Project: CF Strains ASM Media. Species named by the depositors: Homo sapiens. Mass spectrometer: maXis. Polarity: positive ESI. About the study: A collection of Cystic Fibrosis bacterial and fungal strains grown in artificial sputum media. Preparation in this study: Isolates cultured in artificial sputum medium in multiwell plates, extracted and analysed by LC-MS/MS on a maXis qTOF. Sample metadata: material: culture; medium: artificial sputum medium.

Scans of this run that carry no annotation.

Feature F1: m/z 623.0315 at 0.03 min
```text
mz=186.958 int=73,
mz=289.943 int=77,
mz=291.944 int=67,
mz=311.948 int=73,
mz=331.953 int=179,
mz=333.953 int=62,
mz=353.952 int=92,
mz=393.967 int=179,
mz=413.975 int=88,
mz=415.972 int=103,
mz=416.957 int=61,
mz=455.990 int=126,
mz=457.996 int=90,
mz=475.995 int=289,
mz=477.990 int=211,
mz=478.983 int=70,
mz=540.005 int=999,
mz=541.012 int=121,
mz=542.016 int=66,
mz=558.016 int=267,
mz=559.022 int=66,
mz=623.032 int=742
```

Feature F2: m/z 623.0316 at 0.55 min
```text
mz=245.938 int=112,
mz=247.937 int=96,
mz=248.977 int=79,
mz=287.947 int=93,
mz=289.948 int=121,
mz=291.941 int=112,
mz=329.956 int=171,
mz=331.954 int=143,
mz=349.962 int=88,
mz=351.959 int=118,
mz=353.953 int=154,
mz=393.970 int=237,
mz=413.975 int=206,
mz=415.970 int=175,
mz=455.992 int=255,
mz=457.976 int=150,
mz=475.991 int=227,
mz=477.988 int=480,
mz=540.007 int=995,
mz=541.009 int=101,
mz=558.014 int=441,
mz=623.034 int=999
```

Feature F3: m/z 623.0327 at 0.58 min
```text
mz=125.992 int=70,
mz=184.964 int=75,
mz=269.935 int=78,
mz=289.941 int=137,
mz=291.935 int=102,
mz=311.947 int=106,
mz=331.952 int=126,
mz=333.946 int=64,
mz=351.960 int=111,
mz=393.974 int=184,
mz=394.975 int=65,
mz=413.976 int=237,
mz=415.971 int=145,
mz=416.954 int=64,
mz=455.986 int=235,
mz=457.983 int=75,
mz=475.991 int=260,
mz=477.989 int=220,
mz=540.009 int=957,
mz=541.008 int=113,
mz=558.017 int=304,
mz=623.032 int=999
```

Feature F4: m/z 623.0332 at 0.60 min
```text
mz=125.991 int=71,
mz=274.931 int=61,
mz=287.946 int=56,
mz=289.943 int=76,
mz=290.930 int=94,
mz=331.953 int=82,
mz=332.997 int=67,
mz=333.952 int=85,
mz=351.963 int=98,
mz=393.970 int=127,
mz=413.981 int=144,
mz=415.972 int=94,
mz=455.987 int=188,
mz=475.998 int=151,
mz=477.993 int=207,
mz=478.983 int=67,
mz=520.006 int=57,
mz=540.005 int=806,
mz=541.006 int=143,
mz=541.993 int=82,
mz=558.017 int=312,
mz=623.032 int=999
```

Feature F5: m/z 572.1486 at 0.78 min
```text
mz=86.092 int=61,
mz=87.063 int=56,
mz=101.064 int=55,
mz=103.947 int=58,
mz=112.050 int=72,
mz=113.051 int=56,
mz=130.080 int=57,
mz=136.060 int=175,
mz=143.084 int=57,
mz=152.056 int=999,
mz=155.082 int=102,
mz=171.115 int=63,
mz=180.057 int=61,
mz=187.108 int=89,
mz=199.070 int=70,
mz=199.112 int=59,
mz=208.083 int=56,
mz=247.070 int=87,
mz=302.161 int=56,
mz=333.102 int=59,
mz=336.879 int=58,
mz=348.071 int=66
```

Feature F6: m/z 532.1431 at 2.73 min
```text
mz=81.034 int=128,
mz=102.050 int=137,
mz=112.049 int=999,
mz=155.087 int=99,
mz=157.134 int=188,
mz=193.047 int=99,
mz=200.098 int=142,
mz=207.121 int=101,
mz=231.061 int=119,
mz=250.295 int=135,
mz=272.925 int=126,
mz=286.142 int=108,
mz=306.086 int=117,
mz=310.140 int=124,
mz=338.198 int=112,
mz=357.185 int=128,
mz=365.160 int=117,
mz=418.731 int=160,
mz=420.857 int=144,
mz=441.252 int=115,
mz=454.034 int=110,
mz=513.247 int=103
```

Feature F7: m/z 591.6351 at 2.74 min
```text
mz=112.047 int=292,
mz=135.029 int=126,
mz=136.061 int=999,
mz=137.063 int=158,
mz=152.048 int=139,
mz=153.052 int=141,
mz=161.064 int=129,
mz=216.083 int=355,
mz=217.082 int=139,
mz=305.054 int=122,
mz=332.081 int=192,
mz=345.035 int=119,
mz=403.161 int=131,
mz=403.228 int=146,
mz=410.208 int=129,
mz=434.021 int=122,
mz=462.801 int=124,
mz=496.028 int=122,
mz=505.038 int=122,
mz=528.929 int=151,
mz=547.174 int=143,
mz=558.264 int=129
```

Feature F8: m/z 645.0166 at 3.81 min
```text
mz=84.042 int=805,
mz=86.057 int=683,
mz=120.081 int=663,
mz=152.052 int=714,
mz=217.084 int=683,
mz=242.153 int=602,
mz=251.176 int=602,
mz=287.051 int=602,
mz=295.174 int=683,
mz=328.287 int=734,
mz=331.407 int=591,
mz=359.149 int=602,
mz=369.175 int=622,
mz=373.127 int=551,
mz=413.253 int=999,
mz=456.247 int=571,
mz=479.068 int=561,
mz=508.493 int=989,
mz=516.996 int=571,
mz=619.330 int=632,
mz=626.320 int=663,
mz=635.233 int=693
```

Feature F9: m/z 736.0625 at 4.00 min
```text
mz=115.033 int=171,
mz=166.151 int=84,
mz=213.124 int=364,
mz=247.147 int=70,
mz=258.113 int=80,
mz=298.187 int=69,
mz=302.116 int=102,
mz=342.201 int=83,
mz=377.019 int=83,
mz=394.241 int=73,
mz=438.737 int=84,
mz=514.278 int=78,
mz=574.881 int=80,
mz=604.518 int=89,
mz=609.116 int=78,
mz=643.908 int=80,
mz=644.009 int=999,
mz=645.022 int=182,
mz=645.210 int=75,
mz=693.270 int=86,
mz=697.017 int=75,
mz=701.354 int=99
```

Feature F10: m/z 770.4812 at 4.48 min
```text
mz=126.054 int=101,
mz=200.146 int=129,
mz=237.119 int=110,
mz=252.201 int=110,
mz=269.047 int=156,
mz=280.031 int=120,
mz=285.184 int=141,
mz=337.113 int=103,
mz=342.172 int=127,
mz=395.256 int=148,
mz=409.065 int=131,
mz=419.980 int=144,
mz=441.244 int=110,
mz=456.047 int=114,
mz=473.156 int=116,
mz=473.272 int=999,
mz=474.279 int=205,
mz=475.279 int=108,
mz=550.844 int=101,
mz=561.015 int=114,
mz=563.806 int=106,
mz=619.023 int=131
```

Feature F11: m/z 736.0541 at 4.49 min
```text
mz=103.041 int=143,
mz=115.035 int=215,
mz=131.071 int=158,
mz=162.048 int=107,
mz=212.019 int=117,
mz=241.239 int=126,
mz=345.164 int=126,
mz=350.983 int=113,
mz=371.949 int=164,
mz=388.092 int=119,
mz=501.395 int=98,
mz=529.047 int=102,
mz=572.667 int=119,
mz=603.864 int=115,
mz=616.967 int=104,
mz=636.881 int=117,
mz=644.006 int=999,
mz=645.011 int=533,
mz=646.802 int=109,
mz=672.904 int=124,
mz=689.262 int=100,
mz=733.259 int=100
```

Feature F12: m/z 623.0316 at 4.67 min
```text
mz=250.974 int=75,
mz=269.939 int=76,
mz=290.926 int=82,
mz=291.936 int=94,
mz=329.958 int=76,
mz=333.949 int=71,
mz=353.955 int=71,
mz=354.947 int=94,
mz=373.966 int=106,
mz=393.971 int=238,
mz=413.973 int=104,
mz=415.972 int=159,
mz=416.965 int=76,
mz=455.988 int=127,
mz=457.978 int=94,
mz=475.997 int=206,
mz=477.991 int=270,
mz=478.996 int=95,
mz=540.006 int=999,
mz=541.011 int=186,
mz=558.018 int=256,
mz=623.035 int=684
```

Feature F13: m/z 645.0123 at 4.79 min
```text
mz=115.039 int=290,
mz=190.177 int=318,
mz=197.964 int=257,
mz=210.973 int=329,
mz=229.119 int=324,
mz=293.135 int=234,
mz=316.152 int=329,
mz=341.150 int=240,
mz=360.182 int=257,
mz=435.160 int=246,
mz=438.521 int=363,
mz=473.117 int=257,
mz=491.976 int=268,
mz=518.914 int=251,
mz=544.967 int=268,
mz=548.025 int=234,
mz=551.782 int=257,
mz=600.902 int=257,
mz=627.798 int=391,
mz=639.336 int=357,
mz=643.021 int=402,
mz=645.015 int=999
```

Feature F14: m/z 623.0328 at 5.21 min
```text
mz=125.992 int=109,
mz=204.970 int=108,
mz=206.968 int=109,
mz=269.938 int=124,
mz=274.935 int=129,
mz=290.932 int=159,
mz=291.942 int=124,
mz=331.949 int=236,
mz=353.956 int=108,
mz=365.168 int=159,
mz=391.979 int=146,
mz=393.969 int=216,
mz=395.969 int=226,
mz=413.971 int=225,
mz=416.956 int=138,
mz=455.985 int=141,
mz=475.994 int=289,
mz=477.991 int=418,
mz=540.007 int=890,
mz=541.009 int=136,
mz=558.017 int=375,
mz=623.030 int=999
```

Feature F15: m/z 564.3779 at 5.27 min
```text
mz=115.039 int=208,
mz=141.129 int=204,
mz=160.889 int=187,
mz=161.985 int=242,
mz=190.953 int=238,
mz=236.110 int=268,
mz=269.912 int=208,
mz=277.300 int=221,
mz=292.159 int=225,
mz=300.963 int=234,
mz=307.063 int=242,
mz=342.874 int=166,
mz=358.689 int=187,
mz=365.190 int=179,
mz=366.924 int=255,
mz=412.978 int=247,
mz=413.119 int=204,
mz=416.086 int=217,
mz=426.794 int=200,
mz=454.160 int=208,
mz=561.358 int=213,
mz=564.384 int=999
```

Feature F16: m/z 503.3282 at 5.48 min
```text
mz=131.002 int=113,
mz=142.918 int=134,
mz=145.098 int=98,
mz=149.013 int=108,
mz=164.925 int=115,
mz=181.069 int=100,
mz=185.009 int=115,
mz=225.940 int=100,
mz=244.169 int=999,
mz=244.210 int=142,
mz=245.165 int=162,
mz=248.919 int=115,
mz=260.164 int=880,
mz=262.945 int=102,
mz=310.168 int=119,
mz=313.932 int=100,
mz=331.222 int=132,
mz=339.218 int=111,
mz=347.873 int=115,
mz=392.896 int=98,
mz=397.269 int=108,
mz=403.238 int=108
```

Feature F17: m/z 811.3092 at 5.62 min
```text
mz=166.982 int=112,
mz=183.103 int=173,
mz=184.070 int=110,
mz=188.986 int=166,
mz=250.046 int=187,
mz=304.893 int=105,
mz=345.223 int=116,
mz=359.209 int=114,
mz=388.092 int=189,
mz=409.161 int=219,
mz=410.163 int=135,
mz=425.137 int=999,
mz=426.136 int=620,
mz=426.220 int=103,
mz=427.140 int=160,
mz=428.228 int=119,
mz=472.192 int=132,
mz=511.059 int=125,
mz=576.750 int=110,
mz=576.927 int=112,
mz=645.060 int=137,
mz=735.996 int=110
```

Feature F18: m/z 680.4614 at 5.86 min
```text
mz=95.007 int=206,
mz=151.005 int=188,
mz=175.133 int=185,
mz=246.987 int=212,
mz=265.119 int=151,
mz=316.155 int=166,
mz=320.133 int=194,
mz=335.236 int=166,
mz=348.934 int=245,
mz=377.003 int=212,
mz=378.065 int=218,
mz=411.984 int=194,
mz=434.790 int=197,
mz=453.186 int=160,
mz=456.204 int=182,
mz=509.021 int=206,
mz=550.022 int=170,
mz=587.026 int=166,
mz=622.027 int=197,
mz=623.026 int=157,
mz=663.029 int=179,
mz=680.459 int=999
```

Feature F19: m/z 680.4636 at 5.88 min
```text
mz=195.085 int=421,
mz=232.986 int=297,
mz=246.978 int=265,
mz=293.053 int=224,
mz=324.878 int=229,
mz=334.966 int=239,
mz=380.881 int=213,
mz=387.176 int=302,
mz=393.022 int=255,
mz=409.974 int=219,
mz=411.960 int=229,
mz=414.830 int=333,
mz=430.927 int=208,
mz=434.152 int=250,
mz=453.198 int=447,
mz=492.006 int=229,
mz=524.921 int=245,
mz=530.882 int=281,
mz=565.832 int=213,
mz=622.018 int=224,
mz=623.018 int=224,
mz=680.458 int=999
```

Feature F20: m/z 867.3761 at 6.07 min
```text
mz=171.164 int=45,
mz=177.016 int=63,
mz=247.075 int=43,
mz=281.143 int=38,
mz=315.159 int=50,
mz=358.859 int=43,
mz=384.919 int=48,
mz=415.199 int=42,
mz=426.955 int=38,
mz=437.188 int=111,
mz=438.195 int=70,
mz=439.181 int=48,
mz=452.192 int=55,
mz=453.167 int=999,
mz=453.305 int=39,
mz=454.170 int=390,
mz=455.172 int=68,
mz=626.996 int=43,
mz=643.212 int=40,
mz=827.080 int=38,
mz=848.437 int=43,
mz=865.248 int=40
```

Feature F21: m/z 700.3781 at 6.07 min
```text
mz=86.092 int=65,
mz=121.062 int=68,
mz=130.997 int=79,
mz=151.007 int=68,
mz=184.072 int=270,
mz=284.175 int=63,
mz=284.207 int=57,
mz=286.135 int=59,
mz=286.179 int=999,
mz=286.906 int=57,
mz=286.949 int=78,
mz=287.181 int=269,
mz=288.197 int=109,
mz=344.946 int=61,
mz=367.149 int=61,
mz=383.913 int=76,
mz=437.194 int=296,
mz=438.191 int=93,
mz=439.833 int=56,
mz=507.175 int=57,
mz=527.137 int=82,
mz=563.504 int=63
```

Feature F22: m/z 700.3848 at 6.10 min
```text
mz=47.020 int=91,
mz=93.067 int=91,
mz=115.034 int=80,
mz=162.056 int=89,
mz=184.067 int=110,
mz=184.072 int=107,
mz=270.163 int=118,
mz=270.186 int=80,
mz=282.191 int=81,
mz=286.181 int=999,
mz=287.180 int=195,
mz=288.244 int=101,
mz=372.843 int=78,
mz=411.005 int=80,
mz=437.191 int=416,
mz=438.191 int=74,
mz=439.196 int=89,
mz=453.174 int=80,
mz=547.002 int=77,
mz=571.081 int=95,
mz=601.043 int=80,
mz=644.070 int=74
```

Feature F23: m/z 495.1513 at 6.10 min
```text
mz=108.992 int=116,
mz=125.093 int=127,
mz=132.047 int=123,
mz=134.071 int=158,
mz=177.996 int=100,
mz=202.102 int=111,
mz=225.027 int=141,
mz=236.847 int=111,
mz=258.909 int=141,
mz=267.192 int=118,
mz=319.131 int=102,
mz=350.183 int=153,
mz=353.210 int=100,
mz=383.072 int=148,
mz=402.015 int=141,
mz=407.001 int=167,
mz=424.330 int=123,
mz=431.225 int=144,
mz=437.198 int=999,
mz=437.255 int=116,
mz=438.193 int=278,
mz=454.126 int=102
```

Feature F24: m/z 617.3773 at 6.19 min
```text
mz=77.990 int=106,
mz=123.120 int=80,
mz=131.000 int=85,
mz=155.030 int=82,
mz=188.965 int=77,
mz=209.995 int=87,
mz=231.974 int=88,
mz=259.966 int=85,
mz=279.124 int=92,
mz=318.234 int=91,
mz=320.182 int=999,
mz=321.186 int=339,
mz=323.250 int=100,
mz=324.149 int=77,
mz=341.676 int=96,
mz=424.695 int=84,
mz=425.305 int=98,
mz=437.197 int=78,
mz=455.989 int=84,
mz=457.981 int=82,
mz=489.215 int=100,
mz=540.006 int=212
```

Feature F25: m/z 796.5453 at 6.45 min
```text
mz=91.051 int=195,
mz=132.067 int=317,
mz=164.010 int=185,
mz=167.023 int=224,
mz=175.132 int=307,
mz=202.099 int=185,
mz=338.014 int=204,
mz=354.919 int=162,
mz=355.061 int=211,
mz=384.045 int=198,
mz=427.139 int=171,
mz=439.345 int=162,
mz=444.330 int=234,
mz=451.110 int=158,
mz=496.776 int=185,
mz=612.978 int=201,
mz=641.650 int=171,
mz=669.284 int=171,
mz=715.007 int=175,
mz=790.590 int=195,
mz=791.601 int=165,
mz=796.549 int=999
```

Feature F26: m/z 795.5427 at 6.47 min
```text
mz=115.073 int=104,
mz=153.029 int=167,
mz=175.127 int=116,
mz=177.098 int=140,
mz=187.960 int=94,
mz=220.136 int=181,
mz=371.163 int=140,
mz=383.251 int=104,
mz=388.793 int=104,
mz=416.784 int=174,
mz=442.877 int=160,
mz=449.988 int=145,
mz=450.292 int=114,
mz=509.057 int=237,
mz=622.906 int=97,
mz=630.041 int=97,
mz=635.256 int=97,
mz=694.490 int=94,
mz=701.122 int=92,
mz=745.398 int=148,
mz=793.480 int=135,
mz=795.550 int=999
```

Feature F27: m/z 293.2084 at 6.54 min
```text
mz=95.086 int=130,
mz=97.050 int=116,
mz=107.048 int=111,
mz=107.848 int=92,
mz=109.096 int=94,
mz=147.105 int=118,
mz=154.066 int=90,
mz=158.062 int=99,
mz=159.065 int=97,
mz=163.118 int=146,
mz=168.080 int=92,
mz=170.058 int=229,
mz=173.078 int=132,
mz=183.068 int=95,
mz=184.073 int=999,
mz=185.083 int=449,
mz=197.080 int=111,
mz=209.091 int=101,
mz=210.096 int=90,
mz=239.962 int=109,
mz=277.211 int=94,
mz=291.235 int=99
```

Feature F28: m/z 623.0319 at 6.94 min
```text
mz=247.929 int=98,
mz=267.939 int=84,
mz=289.941 int=98,
mz=331.951 int=93,
mz=339.987 int=77,
mz=351.962 int=91,
mz=353.015 int=78,
mz=353.957 int=87,
mz=393.968 int=163,
mz=395.961 int=191,
mz=413.974 int=96,
mz=416.951 int=106,
mz=455.989 int=230,
mz=475.999 int=168,
mz=476.993 int=112,
mz=477.990 int=235,
mz=496.000 int=90,
mz=540.006 int=808,
mz=541.012 int=130,
mz=558.016 int=120,
mz=559.017 int=82,
mz=623.031 int=999
```

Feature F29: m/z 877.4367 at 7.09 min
```text
mz=173.026 int=71,
mz=246.922 int=72,
mz=321.150 int=71,
mz=329.091 int=60,
mz=337.104 int=82,
mz=374.380 int=74,
mz=421.033 int=68,
mz=421.234 int=999,
mz=421.326 int=78,
mz=422.234 int=102,
mz=423.241 int=68,
mz=426.040 int=62,
mz=435.218 int=58,
mz=449.736 int=66,
mz=459.220 int=85,
mz=473.174 int=62,
mz=479.191 int=65,
mz=479.303 int=84,
mz=481.184 int=131,
mz=483.208 int=88,
mz=484.210 int=108,
mz=533.061 int=62
```

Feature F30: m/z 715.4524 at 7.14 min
```text
mz=133.081 int=53,
mz=139.148 int=32,
mz=146.982 int=82,
mz=184.072 int=33,
mz=238.923 int=41,
mz=297.227 int=29,
mz=316.224 int=28,
mz=317.206 int=50,
mz=318.209 int=45,
mz=321.142 int=197,
mz=322.218 int=33,
mz=323.154 int=28,
mz=340.230 int=31,
mz=417.918 int=36,
mz=421.233 int=999,
mz=421.331 int=28,
mz=421.967 int=27,
mz=422.240 int=153,
mz=423.243 int=44,
mz=575.498 int=39,
mz=577.521 int=37,
mz=578.515 int=42
```

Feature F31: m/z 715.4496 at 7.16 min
```text
mz=107.083 int=46,
mz=117.095 int=43,
mz=140.064 int=39,
mz=173.084 int=45,
mz=184.072 int=39,
mz=259.985 int=42,
mz=263.733 int=45,
mz=302.334 int=43,
mz=313.282 int=44,
mz=313.324 int=42,
mz=316.096 int=41,
mz=316.219 int=48,
mz=317.209 int=62,
mz=317.256 int=41,
mz=321.140 int=136,
mz=336.146 int=50,
mz=377.274 int=40,
mz=421.232 int=999,
mz=422.231 int=159,
mz=575.498 int=77,
mz=577.521 int=95,
mz=578.513 int=40
```

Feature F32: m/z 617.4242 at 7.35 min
```text
mz=80.107 int=413,
mz=87.039 int=572,
mz=133.090 int=413,
mz=184.072 int=470,
mz=185.938 int=449,
mz=202.114 int=362,
mz=228.001 int=427,
mz=287.944 int=463,
mz=295.146 int=413,
mz=300.150 int=427,
mz=315.089 int=420,
mz=319.170 int=456,
mz=395.976 int=384,
mz=411.985 int=434,
mz=413.960 int=391,
mz=415.977 int=434,
mz=457.972 int=427,
mz=477.995 int=442,
mz=478.990 int=456,
mz=538.042 int=391,
mz=540.009 int=999,
mz=558.020 int=601
```

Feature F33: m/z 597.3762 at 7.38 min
```text
mz=98.058 int=98,
mz=100.933 int=118,
mz=164.926 int=90,
mz=169.069 int=103,
mz=188.064 int=92,
mz=221.117 int=103,
mz=283.190 int=102,
mz=301.138 int=428,
mz=317.121 int=92,
mz=317.202 int=88,
mz=319.224 int=999,
mz=319.265 int=113,
mz=320.224 int=283,
mz=320.272 int=98,
mz=321.241 int=126,
mz=334.046 int=85,
mz=439.291 int=95,
mz=453.360 int=98,
mz=524.020 int=102,
mz=594.753 int=85,
mz=595.380 int=568,
mz=597.379 int=224
```

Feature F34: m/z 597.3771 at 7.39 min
```text
mz=89.059 int=100,
mz=117.088 int=71,
mz=129.110 int=83,
mz=159.099 int=64,
mz=200.138 int=67,
mz=237.089 int=63,
mz=289.701 int=66,
mz=300.188 int=70,
mz=301.141 int=280,
mz=303.230 int=78,
mz=307.116 int=71,
mz=319.224 int=999,
mz=320.229 int=150,
mz=321.230 int=122,
mz=333.985 int=61,
mz=367.161 int=83,
mz=421.126 int=67,
mz=461.280 int=93,
mz=495.329 int=75,
mz=593.901 int=70,
mz=595.379 int=638,
mz=595.469 int=98
```

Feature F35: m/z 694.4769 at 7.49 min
```text
mz=83.081 int=314,
mz=115.070 int=330,
mz=189.024 int=273,
mz=204.091 int=355,
mz=221.137 int=268,
mz=235.060 int=227,
mz=240.171 int=371,
mz=319.220 int=227,
mz=384.197 int=335,
mz=391.188 int=345,
mz=402.214 int=263,
mz=443.199 int=227,
mz=479.442 int=227,
mz=527.137 int=247,
mz=537.360 int=221,
mz=539.066 int=324,
mz=539.398 int=232,
mz=549.481 int=227,
mz=551.502 int=618,
mz=552.389 int=221,
mz=552.500 int=417,
mz=694.474 int=999
```

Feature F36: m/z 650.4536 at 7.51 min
```text
mz=164.918 int=234,
mz=198.795 int=220,
mz=233.144 int=155,
mz=253.095 int=173,
mz=257.019 int=191,
mz=266.818 int=202,
mz=284.168 int=180,
mz=300.270 int=198,
mz=368.170 int=216,
mz=370.180 int=191,
mz=402.222 int=191,
mz=439.274 int=224,
mz=457.993 int=198,
mz=518.053 int=220,
mz=527.001 int=159,
mz=541.325 int=209,
mz=551.012 int=162,
mz=577.042 int=184,
mz=608.993 int=159,
mz=647.358 int=159,
mz=648.466 int=242,
mz=650.454 int=999
```

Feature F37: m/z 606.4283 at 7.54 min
```text
mz=119.082 int=370,
mz=139.111 int=477,
mz=153.121 int=387,
mz=167.139 int=303,
mz=178.171 int=460,
mz=192.145 int=314,
mz=199.171 int=303,
mz=231.118 int=309,
mz=248.238 int=297,
mz=249.076 int=303,
mz=249.248 int=286,
mz=267.259 int=354,
mz=284.267 int=337,
mz=285.264 int=443,
mz=307.213 int=286,
mz=307.241 int=292,
mz=320.226 int=292,
mz=323.258 int=578,
mz=337.197 int=303,
mz=346.262 int=427,
mz=517.891 int=303,
mz=606.426 int=999
```

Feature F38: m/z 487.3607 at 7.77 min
```text
mz=151.010 int=113,
mz=179.093 int=78,
mz=191.023 int=119,
mz=217.083 int=117,
mz=217.168 int=88,
mz=243.287 int=103,
mz=271.024 int=103,
mz=288.086 int=105,
mz=298.816 int=109,
mz=303.044 int=111,
mz=311.220 int=125,
mz=323.311 int=111,
mz=340.322 int=189,
mz=344.224 int=86,
mz=371.199 int=107,
mz=377.290 int=100,
mz=428.353 int=80,
mz=437.245 int=98,
mz=482.215 int=100,
mz=483.071 int=84,
mz=485.385 int=82,
mz=487.359 int=999
```

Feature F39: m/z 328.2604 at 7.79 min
```text
mz=81.073 int=83,
mz=95.081 int=87,
mz=109.134 int=88,
mz=130.060 int=74,
mz=139.073 int=80,
mz=146.070 int=66,
mz=159.068 int=431,
mz=161.093 int=66,
mz=171.011 int=71,
mz=172.073 int=266,
mz=173.082 int=163,
mz=175.062 int=81,
mz=184.076 int=78,
mz=192.032 int=76,
mz=199.099 int=69,
mz=200.101 int=66,
mz=257.067 int=106,
mz=258.047 int=74,
mz=289.332 int=78,
mz=311.216 int=74,
mz=326.245 int=168,
mz=328.263 int=999
```

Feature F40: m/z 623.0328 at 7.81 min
```text
mz=120.883 int=129,
mz=269.939 int=139,
mz=321.240 int=553,
mz=322.238 int=178,
mz=323.257 int=205,
mz=352.947 int=141,
mz=393.973 int=265,
mz=395.964 int=167,
mz=413.968 int=131,
mz=415.968 int=488,
mz=457.978 int=143,
mz=475.987 int=218,
mz=477.987 int=473,
mz=478.994 int=251,
mz=540.005 int=820,
mz=541.007 int=176,
mz=558.016 int=134,
mz=558.070 int=162,
mz=619.447 int=158,
mz=620.436 int=176,
mz=621.411 int=162,
mz=623.030 int=999
```

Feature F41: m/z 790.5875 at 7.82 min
```text
mz=87.044 int=142,
mz=89.056 int=276,
mz=120.964 int=124,
mz=125.000 int=136,
mz=133.085 int=258,
mz=177.110 int=216,
mz=177.140 int=152,
mz=183.216 int=154,
mz=184.074 int=999,
mz=185.076 int=142,
mz=203.134 int=162,
mz=204.140 int=126,
mz=271.260 int=166,
mz=341.154 int=114,
mz=403.172 int=116,
mz=410.788 int=124,
mz=413.261 int=158,
mz=467.951 int=120,
mz=504.221 int=128,
mz=605.548 int=132,
mz=607.881 int=114,
mz=775.587 int=118
```

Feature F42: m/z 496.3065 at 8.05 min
```text
mz=112.025 int=78,
mz=135.010 int=86,
mz=142.970 int=82,
mz=162.053 int=76,
mz=163.055 int=102,
mz=184.043 int=117,
mz=260.165 int=999,
mz=260.216 int=130,
mz=261.168 int=185,
mz=262.163 int=84,
mz=264.269 int=108,
mz=292.978 int=76,
mz=309.182 int=91,
mz=310.210 int=89,
mz=347.065 int=97,
mz=377.262 int=86,
mz=378.262 int=242,
mz=413.294 int=76,
mz=428.871 int=76,
mz=431.328 int=112,
mz=434.364 int=117,
mz=493.384 int=102
```

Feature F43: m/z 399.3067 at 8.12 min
```text
mz=85.099 int=152,
mz=103.014 int=113,
mz=124.998 int=104,
mz=130.058 int=91,
mz=150.027 int=85,
mz=157.079 int=83,
mz=184.069 int=104,
mz=188.945 int=120,
mz=212.943 int=111,
mz=264.272 int=85,
mz=274.141 int=70,
mz=287.119 int=135,
mz=298.281 int=89,
mz=337.291 int=109,
mz=343.224 int=118,
mz=354.373 int=87,
mz=359.201 int=111,
mz=368.434 int=83,
mz=379.307 int=70,
mz=396.375 int=83,
mz=397.339 int=139,
mz=399.305 int=999
```

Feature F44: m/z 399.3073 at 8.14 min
```text
mz=134.987 int=90,
mz=146.079 int=102,
mz=159.159 int=96,
mz=161.093 int=94,
mz=176.065 int=79,
mz=184.072 int=87,
mz=185.055 int=85,
mz=255.991 int=111,
mz=261.214 int=72,
mz=264.271 int=244,
mz=284.302 int=80,
mz=302.724 int=70,
mz=304.207 int=72,
mz=308.256 int=89,
mz=312.296 int=85,
mz=324.333 int=70,
mz=351.169 int=84,
mz=356.167 int=101,
mz=357.140 int=60,
mz=380.317 int=90,
mz=397.167 int=58,
mz=399.306 int=999
```

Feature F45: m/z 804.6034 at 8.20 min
```text
mz=89.058 int=86,
mz=95.018 int=97,
mz=117.090 int=81,
mz=133.083 int=129,
mz=153.157 int=73,
mz=164.928 int=74,
mz=177.111 int=118,
mz=178.114 int=73,
mz=184.072 int=999,
mz=186.083 int=78,
mz=256.812 int=75,
mz=265.173 int=112,
mz=276.831 int=77,
mz=283.174 int=84,
mz=329.301 int=163,
mz=339.284 int=85,
mz=373.338 int=107,
mz=419.268 int=87,
mz=475.173 int=80,
mz=604.543 int=83,
mz=662.605 int=75,
mz=692.396 int=75
```

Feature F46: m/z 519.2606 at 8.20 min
```text
mz=71.931 int=137,
mz=116.043 int=142,
mz=118.088 int=135,
mz=119.008 int=168,
mz=131.080 int=123,
mz=137.132 int=125,
mz=138.130 int=133,
mz=180.954 int=149,
mz=238.916 int=97,
mz=252.053 int=149,
mz=260.162 int=118,
mz=313.091 int=147,
mz=323.189 int=107,
mz=363.178 int=104,
mz=386.320 int=140,
mz=388.296 int=116,
mz=405.302 int=107,
mz=416.967 int=130,
mz=427.095 int=104,
mz=433.428 int=109,
mz=516.783 int=137,
mz=519.260 int=999
```

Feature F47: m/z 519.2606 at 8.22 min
```text
mz=95.080 int=76,
mz=125.107 int=76,
mz=129.048 int=90,
mz=131.082 int=98,
mz=133.090 int=103,
mz=153.093 int=88,
mz=164.954 int=107,
mz=251.047 int=82,
mz=252.049 int=137,
mz=254.203 int=90,
mz=260.168 int=88,
mz=283.264 int=96,
mz=307.104 int=88,
mz=308.109 int=88,
mz=338.325 int=112,
mz=419.121 int=110,
mz=441.331 int=80,
mz=458.372 int=90,
mz=464.256 int=80,
mz=477.246 int=120,
mz=517.406 int=77,
mz=519.260 int=999
```

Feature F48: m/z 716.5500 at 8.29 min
```text
mz=83.083 int=102,
mz=107.085 int=110,
mz=113.130 int=129,
mz=121.100 int=110,
mz=133.086 int=320,
mz=141.160 int=104,
mz=177.113 int=221,
mz=184.071 int=485,
mz=237.224 int=120,
mz=239.150 int=107,
mz=239.238 int=129,
mz=242.288 int=114,
mz=282.275 int=144,
mz=285.283 int=286,
mz=367.142 int=109,
mz=574.605 int=107,
mz=575.499 int=425,
mz=575.606 int=110,
mz=576.501 int=120,
mz=577.517 int=999,
mz=578.518 int=559,
mz=605.536 int=109
```

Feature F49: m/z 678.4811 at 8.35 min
```text
mz=124.989 int=191,
mz=162.058 int=151,
mz=163.916 int=179,
mz=167.064 int=182,
mz=198.877 int=179,
mz=211.120 int=185,
mz=349.231 int=154,
mz=349.269 int=236,
mz=350.264 int=173,
mz=351.251 int=242,
mz=351.277 int=154,
mz=355.099 int=164,
mz=411.368 int=160,
mz=414.272 int=148,
mz=436.674 int=154,
mz=536.494 int=170,
mz=581.031 int=148,
mz=597.316 int=179,
mz=608.387 int=160,
mz=608.464 int=179,
mz=675.036 int=154,
mz=678.482 int=999
```

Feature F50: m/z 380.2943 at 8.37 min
```text
mz=78.990 int=137,
mz=86.094 int=103,
mz=102.088 int=99,
mz=124.993 int=122,
mz=145.067 int=103,
mz=159.067 int=317,
mz=160.065 int=109,
mz=172.076 int=273,
mz=172.103 int=103,
mz=173.075 int=227,
mz=177.124 int=107,
mz=185.074 int=107,
mz=198.086 int=112,
mz=205.074 int=97,
mz=212.109 int=103,
mz=226.120 int=101,
mz=228.141 int=143,
mz=242.161 int=126,
mz=264.262 int=111,
mz=271.243 int=124,
mz=282.189 int=179,
mz=380.293 int=999
```

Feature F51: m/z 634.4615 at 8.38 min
```text
mz=173.081 int=608,
mz=198.913 int=669,
mz=202.043 int=515,
mz=225.254 int=669,
mz=231.173 int=556,
mz=242.847 int=525,
mz=243.278 int=546,
mz=301.143 int=999,
mz=301.177 int=463,
mz=307.074 int=649,
mz=307.189 int=525,
mz=327.086 int=597,
mz=333.992 int=515,
mz=354.272 int=494,
mz=359.206 int=659,
mz=375.315 int=804,
mz=390.037 int=536,
mz=395.363 int=597,
mz=417.300 int=608,
mz=520.260 int=474,
mz=631.979 int=546,
mz=634.454 int=886
```

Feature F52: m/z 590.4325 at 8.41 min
```text
mz=177.153 int=206,
mz=209.186 int=224,
mz=216.942 int=176,
mz=251.160 int=202,
mz=256.745 int=173,
mz=256.870 int=206,
mz=258.267 int=165,
mz=260.916 int=173,
mz=291.219 int=169,
mz=313.271 int=437,
mz=328.904 int=191,
mz=335.800 int=184,
mz=339.251 int=173,
mz=341.301 int=173,
mz=359.168 int=176,
mz=371.279 int=231,
mz=412.385 int=176,
mz=444.809 int=180,
mz=459.331 int=209,
mz=460.323 int=246,
mz=587.396 int=176,
mz=590.428 int=999
```

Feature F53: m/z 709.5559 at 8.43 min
```text
mz=116.141 int=44,
mz=120.054 int=49,
mz=184.068 int=106,
mz=185.077 int=43,
mz=216.922 int=55,
mz=233.026 int=50,
mz=286.061 int=44,
mz=350.276 int=66,
mz=352.254 int=48,
mz=353.267 int=999,
mz=353.328 int=52,
mz=354.270 int=393,
mz=355.219 int=55,
mz=355.270 int=75,
mz=361.897 int=44,
mz=379.153 int=45,
mz=379.282 int=737,
mz=380.282 int=257,
mz=426.322 int=57,
mz=436.255 int=66,
mz=463.109 int=43,
mz=565.514 int=45
```

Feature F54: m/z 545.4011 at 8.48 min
```text
mz=107.087 int=175,
mz=111.078 int=130,
mz=131.080 int=155,
mz=133.084 int=133,
mz=134.104 int=148,
mz=184.078 int=110,
mz=190.057 int=153,
mz=207.952 int=148,
mz=223.129 int=138,
mz=257.265 int=140,
mz=264.279 int=150,
mz=331.316 int=113,
mz=356.190 int=135,
mz=378.368 int=145,
mz=395.229 int=120,
mz=403.344 int=103,
mz=411.304 int=128,
mz=429.283 int=128,
mz=436.347 int=100,
mz=441.945 int=105,
mz=514.346 int=128,
mz=545.401 int=999
```

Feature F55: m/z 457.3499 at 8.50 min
```text
mz=135.123 int=50,
mz=150.090 int=76,
mz=173.026 int=69,
mz=177.087 int=58,
mz=182.050 int=52,
mz=252.261 int=79,
mz=252.716 int=69,
mz=279.167 int=66,
mz=282.268 int=69,
mz=283.264 int=62,
mz=294.194 int=51,
mz=295.222 int=56,
mz=312.304 int=62,
mz=332.214 int=55,
mz=351.132 int=76,
mz=353.191 int=80,
mz=375.069 int=70,
mz=392.326 int=75,
mz=415.236 int=55,
mz=416.500 int=60,
mz=455.173 int=66,
mz=457.351 int=999
```

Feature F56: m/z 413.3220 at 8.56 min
```text
mz=66.007 int=79,
mz=81.066 int=91,
mz=109.104 int=141,
mz=119.080 int=66,
mz=133.056 int=79,
mz=135.079 int=101,
mz=151.149 int=87,
mz=161.096 int=69,
mz=177.021 int=79,
mz=179.953 int=87,
mz=184.071 int=72,
mz=195.119 int=73,
mz=202.105 int=66,
mz=221.188 int=73,
mz=229.125 int=82,
mz=244.029 int=69,
mz=311.307 int=75,
mz=315.152 int=81,
mz=333.026 int=87,
mz=335.312 int=87,
mz=358.238 int=79,
mz=413.323 int=999
```

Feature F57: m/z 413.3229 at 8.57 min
```text
mz=82.064 int=122,
mz=109.098 int=114,
mz=125.000 int=102,
mz=133.081 int=90,
mz=136.074 int=71,
mz=153.057 int=90,
mz=159.036 int=100,
mz=175.032 int=96,
mz=181.077 int=71,
mz=209.105 int=92,
mz=229.119 int=136,
mz=237.055 int=122,
mz=238.103 int=114,
mz=264.272 int=94,
mz=265.313 int=140,
mz=270.232 int=112,
mz=271.262 int=116,
mz=311.286 int=145,
mz=342.333 int=83,
mz=347.765 int=79,
mz=353.258 int=81,
mz=413.320 int=999
```

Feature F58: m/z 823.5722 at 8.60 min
```text
mz=109.061 int=126,
mz=124.086 int=106,
mz=165.117 int=113,
mz=173.120 int=133,
mz=184.071 int=230,
mz=188.099 int=146,
mz=207.170 int=124,
mz=222.995 int=117,
mz=264.265 int=129,
mz=272.124 int=126,
mz=366.144 int=133,
mz=405.246 int=111,
mz=469.341 int=190,
mz=471.306 int=113,
mz=563.503 int=113,
mz=617.508 int=126,
mz=628.574 int=126,
mz=630.624 int=111,
mz=691.538 int=120,
mz=772.439 int=111,
mz=819.380 int=140,
mz=823.572 int=999
```

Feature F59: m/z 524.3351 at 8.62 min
```text
mz=140.952 int=107,
mz=146.017 int=88,
mz=159.086 int=100,
mz=186.125 int=82,
mz=199.132 int=88,
mz=205.047 int=145,
mz=219.173 int=121,
mz=238.947 int=92,
mz=253.263 int=90,
mz=260.171 int=86,
mz=269.103 int=82,
mz=269.243 int=96,
mz=282.088 int=123,
mz=283.255 int=121,
mz=288.196 int=999,
mz=288.994 int=145,
mz=289.197 int=179,
mz=290.191 int=207,
mz=347.102 int=125,
mz=411.259 int=94,
mz=470.263 int=103,
mz=507.440 int=96
```

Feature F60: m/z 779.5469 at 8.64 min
```text
mz=86.092 int=75,
mz=99.084 int=67,
mz=133.086 int=77,
mz=137.127 int=68,
mz=146.981 int=110,
mz=184.072 int=328,
mz=185.073 int=68,
mz=212.097 int=67,
mz=222.138 int=70,
mz=313.278 int=81,
mz=401.095 int=71,
mz=519.253 int=70,
mz=597.495 int=79,
mz=598.560 int=101,
mz=599.509 int=74,
mz=675.645 int=72,
mz=683.604 int=83,
mz=688.093 int=79,
mz=774.589 int=90,
mz=775.582 int=90,
mz=777.532 int=70,
mz=779.546 int=999
```
